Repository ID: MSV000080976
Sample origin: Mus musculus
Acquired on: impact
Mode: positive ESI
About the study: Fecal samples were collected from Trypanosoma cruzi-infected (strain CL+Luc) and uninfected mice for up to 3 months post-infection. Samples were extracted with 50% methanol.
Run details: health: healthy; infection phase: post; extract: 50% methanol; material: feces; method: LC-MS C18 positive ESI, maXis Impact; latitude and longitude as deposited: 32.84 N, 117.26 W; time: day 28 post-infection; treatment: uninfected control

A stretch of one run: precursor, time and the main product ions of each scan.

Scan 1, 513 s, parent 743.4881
117.0945/8.2
157.1064/2.4
157.1266/2.8
175.1361/5.2
186.1271/4.8
233.1762/3.5
313.1979/4.1
361.1829/2.4
389.2511/3.0
419.2227/2.6
447.2933/3.2
477.2681/2.6
505.3339/3.6
563.3767/2.5
593.3495/2.6
651.3892/3.2
709.4338/3.3
743.4862/100.0

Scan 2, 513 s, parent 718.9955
99.0847/39.6
103.0438/47.4
108.0909/37.2
115.0799/36.7
117.0948/100.0
157.1271/61.9
175.1358/83.7
186.1277/49.8
233.1779/60.3
375.2013/47.6
389.2508/54.5
433.2402/72.6
447.2889/52.3
491.2849/38.4
505.3320/41.2
549.3248/46.6
607.3707/37.3
665.4072/64.8

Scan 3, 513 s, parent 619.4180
87.0496/47.9
89.0660/32.2
99.0832/28.5
115.0790/40.1
117.0949/100.0
133.0899/79.6
144.0832/28.2
157.1254/37.3
166.0954/26.3
175.1342/58.7
177.1152/29.7
233.1777/29.0
389.2486/41.0
429.2882/24.8
447.2954/52.1
505.3318/49.4
540.0056/44.7
583.3984/25.1

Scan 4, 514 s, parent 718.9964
99.0851/20.4
103.0426/43.8
115.0775/29.3
117.0943/100.0
157.1106/30.1
175.1373/61.2
179.1010/19.6
233.1792/48.1
313.2019/19.6
375.2010/21.1
389.2528/35.4
433.2407/44.2
447.2915/51.5
491.2858/39.9
549.3270/25.3
607.3720/39.6
665.4080/28.1
715.4789/24.7

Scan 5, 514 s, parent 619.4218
59.0567/26.8
87.0495/30.7
99.0845/52.2
115.0800/36.3
117.0961/100.0
133.0908/60.8
157.1235/25.8
166.0920/27.8
175.1373/47.0
177.1176/63.5
233.1805/29.7
313.2007/33.4
319.2253/26.4
389.2528/60.6
426.2544/26.6
447.2873/52.6
539.3115/26.4
597.3469/31.8

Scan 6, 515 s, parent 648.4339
99.0859/7.5
117.0951/14.6
157.1256/8.0
175.1388/6.5
337.2313/7.3
389.2534/14.1
447.2938/7.9
505.3353/9.1
569.3145/7.3
590.7242/6.9
591.0636/6.7
612.4168/37.1
612.9125/15.9
613.4185/12.6
621.4190/7.0
627.3528/6.6
645.4739/10.5
648.4258/100.0

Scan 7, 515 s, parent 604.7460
87.0488/29.5
89.0654/32.0
99.0854/31.4
115.0802/23.0
117.0953/100.0
133.0883/38.0
175.1367/42.2
233.1744/23.3
313.1997/22.4
331.2127/20.7
339.2245/27.0
349.1893/20.3
374.2289/17.8
389.2514/40.1
403.3549/29.3
405.2471/28.8
447.2834/21.2
505.3333/26.3

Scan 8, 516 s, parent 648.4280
87.0502/4.5
117.0944/10.1
157.1095/4.4
175.1351/8.0
371.2455/4.4
389.2512/7.3
447.2930/5.3
505.3338/5.1
519.3182/5.7
563.3727/4.6
612.4174/34.3
612.9149/26.3
613.4250/5.3
621.4324/4.1
645.0790/5.1
645.4133/5.0
645.4660/5.7
648.4249/100.0

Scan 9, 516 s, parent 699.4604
87.0493/1.8
117.0600/1.8
117.0948/6.8
175.0998/2.0
175.1371/6.4
186.1266/2.3
233.1771/1.9
313.1985/1.8
331.2108/2.4
389.2487/3.0
447.2585/4.3
447.2870/3.1
505.2966/2.9
563.3500/2.3
621.3860/3.3
670.4579/1.6
679.4267/2.1
699.4586/100.0

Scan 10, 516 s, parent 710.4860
99.0850/35.3
103.0446/50.0
117.0949/100.0
133.0895/55.0
157.1089/28.5
157.1251/41.6
175.1349/91.4
186.1275/36.6
233.1780/45.7
433.2423/53.3
449.2658/27.2
535.3436/43.6
607.3717/27.6
654.0974/26.3
654.7689/38.1
707.4662/77.8
707.9515/30.0
708.4502/53.9

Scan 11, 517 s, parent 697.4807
87.0494/38.4
99.0854/34.4
117.0587/30.7
117.0944/100.0
133.0896/24.4
157.1240/27.9
175.0987/26.0
175.1372/81.7
177.1160/34.2
233.1770/40.5
389.2478/37.7
447.2625/47.4
505.3040/35.5
507.3102/24.4
563.3469/48.7
621.3922/41.7
670.4578/36.6
679.4246/26.3

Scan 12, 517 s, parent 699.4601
99.0842/2.5
117.0593/3.2
117.0956/6.9
157.1081/2.2
157.1264/2.9
175.1353/5.2
233.1777/2.1
371.2433/3.0
389.2214/3.4
447.2643/4.0
447.2908/4.6
505.2975/3.3
505.3355/2.6
563.3489/2.5
621.3850/2.2
670.4506/4.2
670.9618/2.1
699.4606/100.0
